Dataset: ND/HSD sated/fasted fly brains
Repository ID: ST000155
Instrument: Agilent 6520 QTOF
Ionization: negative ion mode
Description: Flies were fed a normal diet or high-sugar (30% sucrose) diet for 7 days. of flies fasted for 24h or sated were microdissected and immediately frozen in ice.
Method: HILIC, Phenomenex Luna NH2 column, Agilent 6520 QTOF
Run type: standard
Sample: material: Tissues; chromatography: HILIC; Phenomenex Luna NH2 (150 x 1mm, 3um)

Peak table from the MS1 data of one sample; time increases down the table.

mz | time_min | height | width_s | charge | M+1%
161.027 | 7.22 | 5.9e2 | 15 | - | -
908.052 | 7.22 | 5.3e2 | 20 | - | -
271.084 | 7.24 | 8.0e2 | 31 | - | -
312.900 | 7.24 | 6.1e2 | 11 | - | -
969.008 | 7.24 | 5.7e2 | 31 | - | -
174.058 | 7.25 | 5.8e2 | 20 | - | -
780.032 | 7.25 | 5.0e2 | 8 | - | -
807.993 | 7.27 | 6.8e2 | 33 | - | -
225.079 | 7.27 | 5.5e2 | 18 | - | -
121.030 | 7.29 | 9.4e2 | 21 | - | -
281.250 | 7.29 | 6.3e2 | 17 | - | -
423.091 | 7.29 | 6.1e2 | 13 | - | -
293.179 | 7.29 | 5.1e2 | 6 | - | -
150.941 | 7.30 | 7.2e2 | 8 | - | -
312.903 | 7.30 | 5.5e2 | 33 | - | -
289.910 | 7.32 | 5.6e2 | 40 | - | -
116.997 | 7.32 | 5.0e2 | 10 | - | -
112.984 | 7.34 | 1.1e3 | 32 | - | -
209.935 | 7.34 | 8.7e2 | 31 | - | -
138.939 | 7.34 | 5.7e2 | 34 | - | -
152.037 | 7.34 | 5.1e2 | 8 | - | -
211.922 | 7.34 | 4.9e2 | 7 | - | -
272.879 | 7.35 | 6.4e2 | 7 | - | -
227.201 | 7.39 | 1.1e3 | 70 | - | -
256.236 | 7.40 | 1.0e3 | 49 | - | -
881.023 | 7.40 | 5.6e2 | 76 | - | -
253.020 | 7.42 | 8.8e2 | 22 | - | -
341.023 | 7.42 | 6.1e2 | 14 | - | -
135.970 | 7.44 | 1.1e3 | 22 | - | -
386.815 | 7.44 | 5.6e2 | 14 | - | -
248.047 | 7.44 | 5.3e2 | 10 | - | -
225.078 | 7.44 | 5.0e2 | 8 | - | -
194.904 | 7.45 | 1.1e3 | 18 | - | -
194.936 | 7.45 | 9.7e2 | 12 | - | -
339.031 | 7.45 | 6.9e2 | 9 | - | -
351.094 | 7.45 | 5.0e2 | 9 | - | -
261.059 | 7.47 | 1.2e3 | 14 | - | -
196.900 | 7.47 | 7.4e2 | 7 | - | -
272.883 | 7.47 | 4.9e2 | 11 | - | -
241.216 | 7.49 | 6.4e2 | 15 | - | -
268.901 | 7.49 | 6.0e2 | 19 | - | -
366.884 | 7.50 | 7.3e2 | 16 | - | -
417.068 | 7.50 | 5.7e2 | 25 | - | -
287.911 | 7.54 | 1.1e3 | 77 | - | -
253.017 | 7.54 | 9.4e2 | 12 | - | -
293.889 | 7.54 | 6.8e2 | 21 | - | -
196.903 | 7.54 | 6.8e2 | 9 | - | -
209.936 | 7.54 | 6.0e2 | 7 | - | -
325.018 | 7.55 | 1.2e3 | 88 | - | -
209.067 | 7.55 | 1.0e3 | 86 | - | -
284.270 | 7.55 | 8.0e2 | 25 | - | -
275.107 | 7.55 | 7.4e2 | 20 | - | -
68.995 | 7.55 | 6.0e2 | 12 | - | -
130.994 | 7.55 | 5.6e2 | 14 | - | -
968.993 | 7.55 | 5.6e2 | 11 | - | -
1062.018 | 7.57 | 4.9e2 | 18 | - | -
233.043 | 7.59 | 1.0e3 | 16 | - | -
152.036 | 7.59 | 7.2e2 | 6 | - | -
248.043 | 7.59 | 6.2e2 | 32 | - | -
173.077 | 7.59 | 5.5e2 | 8 | - | -
327.013 | 7.59 | 5.2e2 | 13 | - | -
214.914 | 7.60 | 9.0e2 | 20 | - | -
150.937 | 7.60 | 6.8e2 | 12 | - | -
158.124 | 7.60 | 5.1e2 | 39 | - | -
137.935 | 7.60 | 4.9e2 | 9 | - | -
185.154 | 7.62 | 9.6e2 | 22 | - | -
212.915 | 7.64 | 7.8e2 | 25 | - | -
209.932 | 7.64 | 5.9e2 | 12 | - | -
272.878 | 7.64 | 5.0e2 | 14 | - | -
196.906 | 7.65 | 5.2e2 | 6 | - | -
237.080 | 7.67 | 8.9e2 | 9 | - | -
263.046 | 7.67 | 8.5e2 | 22 | - | -
225.081 | 7.67 | 6.0e2 | 19 | - | -
311.902 | 7.67 | 5.2e2 | 22 | - | -
352.856 | 7.69 | 8.5e2 | 33 | - | -
281.249 | 7.69 | 6.4e2 | 24 | - | -
241.215 | 7.69 | 6.3e2 | 30 | - | -
211.061 | 7.69 | 5.0e2 | 15 | - | -
339.033 | 7.70 | 8.0e2 | 22 | - | -
212.076 | 7.70 | 6.6e2 | 6 | - | -
286.099 | 7.74 | 7.5e2 | 15 | - | -
258.919 | 7.75 | 1.2e3 | 34 | - | -
312.985 | 7.75 | 6.2e2 | 62 | - | -
1003.923 | 7.75 | 4.9e2 | 13 | - | -
212.073 | 7.77 | 5.5e2 | 10 | - | -
274.051 | 7.77 | 5.4e2 | 13 | - | -
271.083 | 7.79 | 8.4e2 | 18 | - | -
706.987 | 7.80 | 5.3e2 | 10 | - | -
253.018 | 7.82 | 8.6e2 | 19 | - | -
370.866 | 7.82 | 8.1e2 | 95 | - | -
352.852 | 7.82 | 7.4e2 | 13 | - | -
174.059 | 7.82 | 6.1e2 | 31 | - | -
417.070 | 7.82 | 6.1e2 | 12 | - | -
605.996 | 7.83 | 6.7e2 | 48 | - | -
327.015 | 7.83 | 5.1e2 | 9 | - | -
245.043 | 7.83 | 4.9e2 | 7 | - | -
212.912 | 7.85 | 8.3e2 | 14 | - | -
114.926 | 7.88 | 9.0e2 | 25 | - | -
327.009 | 7.90 | 6.6e2 | 21 | - | -
194.904 | 7.92 | 1.2e3 | 10 | - | -
